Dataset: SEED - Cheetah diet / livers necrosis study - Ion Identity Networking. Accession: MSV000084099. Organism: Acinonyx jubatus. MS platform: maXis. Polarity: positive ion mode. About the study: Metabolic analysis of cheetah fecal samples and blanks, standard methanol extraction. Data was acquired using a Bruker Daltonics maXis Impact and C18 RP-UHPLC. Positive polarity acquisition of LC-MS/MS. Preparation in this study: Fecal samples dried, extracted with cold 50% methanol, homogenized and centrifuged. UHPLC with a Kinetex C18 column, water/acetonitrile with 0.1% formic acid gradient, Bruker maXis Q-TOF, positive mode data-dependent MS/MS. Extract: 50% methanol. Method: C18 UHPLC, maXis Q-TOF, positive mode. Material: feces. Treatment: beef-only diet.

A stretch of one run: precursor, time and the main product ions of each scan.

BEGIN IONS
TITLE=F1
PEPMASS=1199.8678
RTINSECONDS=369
155.0713 3
413.2669 78
414.2704 19
415.2817 100
416.2855 28
417.2867 4
433.2920 16
434.2955 3
807.5753 14
808.5789 11
END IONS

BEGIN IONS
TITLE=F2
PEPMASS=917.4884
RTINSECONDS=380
155.0706 27
917.4912 100
END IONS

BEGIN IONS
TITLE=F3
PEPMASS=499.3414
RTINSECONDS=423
397.2399 36
415.2521 86
416.2516 17
433.2619 91
434.2657 19
451.2254 8
451.2732 100
452.2784 16
469.2834 8
499.3440 44
END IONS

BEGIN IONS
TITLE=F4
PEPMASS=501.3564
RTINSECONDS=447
499.3269 6
501.3538 100
END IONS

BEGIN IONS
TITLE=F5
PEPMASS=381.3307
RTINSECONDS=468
95.0052 4
111.0356 14
113.0168 5
127.0323 12
129.0475 11
145.0428 25
363.3162 17
364.3260 5
365.3012 11
381.3307 100
END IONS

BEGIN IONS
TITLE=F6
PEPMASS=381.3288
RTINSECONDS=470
111.0359 18
112.0368 6
127.0317 17
129.0487 31
131.0475 7
145.0435 23
347.2896 8
363.3163 23
364.3143 11
381.3294 100
END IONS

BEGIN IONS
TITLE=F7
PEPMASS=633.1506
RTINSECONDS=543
223.0646 5
283.2637 3
287.0087 3
300.0627 3
301.0611 3
355.0699 7
356.0710 4
357.0675 9
358.0700 3
633.1488 100
END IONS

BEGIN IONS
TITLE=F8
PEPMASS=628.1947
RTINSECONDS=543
223.0642 55
225.0429 22
281.0524 22
285.0099 37
299.0617 35
355.0703 100
356.0709 37
357.0689 19
359.0269 21
371.1008 18
END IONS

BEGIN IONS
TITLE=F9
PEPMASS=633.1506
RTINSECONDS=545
223.0637 9
283.2620 5
287.0079 4
299.0631 5
301.0610 6
311.2949 4
355.0745 4
356.0679 6
357.0668 13
633.1495 100
END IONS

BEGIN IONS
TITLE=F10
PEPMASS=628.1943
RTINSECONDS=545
223.0626 57
225.0444 30
281.0509 27
285.0101 44
299.0601 52
355.0695 100
356.0681 30
357.0682 31
359.0290 29
371.1024 26
END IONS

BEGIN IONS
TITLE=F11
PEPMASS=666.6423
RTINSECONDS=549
137.0081 8
239.2473 5
283.2607 12
309.2774 14
310.2831 8
311.2948 100
312.2663 5
312.2988 32
664.4425 9
666.6350 23
END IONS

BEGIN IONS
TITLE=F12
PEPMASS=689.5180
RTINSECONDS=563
190.9008 10
284.8130 10
686.4382 6
689.5157 100
END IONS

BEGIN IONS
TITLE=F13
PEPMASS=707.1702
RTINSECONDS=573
223.0637 3
299.0662 3
301.0592 3
355.0684 6
356.0696 4
357.0685 8
358.0701 2
359.0300 2
361.0247 3
707.1683 100
END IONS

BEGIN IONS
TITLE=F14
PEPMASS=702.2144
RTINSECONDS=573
223.0634 49
285.0097 25
299.0617 31
341.0181 22
355.0701 100
356.0703 38
357.0688 20
359.0300 33
371.0999 29
429.0879 20
END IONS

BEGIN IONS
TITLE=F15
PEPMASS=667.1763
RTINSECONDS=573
149.0437 23
167.0567 21
225.0449 37
311.2946 80
341.0168 50
355.0715 35
359.0273 100
361.0249 26
429.0853 19
430.0891 19
END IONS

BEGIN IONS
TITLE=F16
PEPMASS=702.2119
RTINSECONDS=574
223.0646 46
225.0421 15
281.0511 23
299.0624 47
341.0184 15
355.0714 100
356.0716 44
359.0301 41
371.1030 21
429.0873 14
END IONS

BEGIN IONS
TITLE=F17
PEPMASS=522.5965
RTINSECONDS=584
184.8871 4
522.5970 100
END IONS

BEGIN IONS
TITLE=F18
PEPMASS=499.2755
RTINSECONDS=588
497.3759 4
499.2753 100
END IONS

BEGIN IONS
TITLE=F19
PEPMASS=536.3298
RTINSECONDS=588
253.0412 57
281.2966 23
282.2792 100
283.2815 20
299.3051 23
309.1048 64
365.1689 74
366.1734 16
421.2275 18
499.2750 34
END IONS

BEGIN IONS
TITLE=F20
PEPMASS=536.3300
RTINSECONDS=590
253.0418 26
254.0424 11
281.2955 11
282.2796 100
283.2820 14
299.3063 19
309.1048 22
363.7867 10
365.1675 33
366.1625 9
END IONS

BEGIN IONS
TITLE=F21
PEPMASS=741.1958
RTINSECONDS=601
149.0452 33
167.0553 30
221.0862 23
281.0500 49
299.0612 100
300.0597 23
341.0162 32
355.0703 26
359.0295 49
415.0356 23
END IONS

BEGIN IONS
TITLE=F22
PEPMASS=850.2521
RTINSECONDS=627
223.0631 15
281.0513 15
299.0614 25
341.0163 13
355.0701 100
356.0710 34
357.0685 19
359.0300 21
371.1003 36
429.0927 20
END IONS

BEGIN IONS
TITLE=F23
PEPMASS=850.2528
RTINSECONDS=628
223.0637 22
285.0099 18
299.0621 26
355.0700 100
356.0708 35
357.0690 18
359.0281 24
371.1016 38
372.1008 13
429.0894 22
END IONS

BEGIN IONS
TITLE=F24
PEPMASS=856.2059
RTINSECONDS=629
300.0622 9
355.0708 22
356.0741 18
357.0710 36
358.0668 14
360.0336 8
361.0264 11
373.0975 8
431.0873 11
856.2089 100
END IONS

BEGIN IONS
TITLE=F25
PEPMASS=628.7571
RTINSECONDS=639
80.9463 10
190.9007 17
346.9902 8
625.3937 26
626.4141 14
628.7650 100
END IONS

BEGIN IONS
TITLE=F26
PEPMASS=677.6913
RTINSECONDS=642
138.1314 10
166.1224 44
184.1351 28
242.2851 43
270.3171 20
271.3212 10
408.3923 21
435.4318 18
436.4289 12
677.6935 100
END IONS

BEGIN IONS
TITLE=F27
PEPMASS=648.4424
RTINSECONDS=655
190.9023 7
588.5617 4
645.4976 5
646.4580 4
648.4401 100
END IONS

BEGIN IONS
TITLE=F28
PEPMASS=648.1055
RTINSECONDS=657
184.1339 8
645.4854 9
648.1064 100
END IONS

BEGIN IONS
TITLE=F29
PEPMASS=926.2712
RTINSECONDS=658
223.0621 21
299.0624 32
341.0174 21
355.0706 100
356.0728 48
357.0705 26
359.0294 31
371.1005 33
429.0865 29
430.0890 18
END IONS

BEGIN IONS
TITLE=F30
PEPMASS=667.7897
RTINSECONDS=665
64.9820 5
311.2953 24
380.7475 7
667.7874 100
END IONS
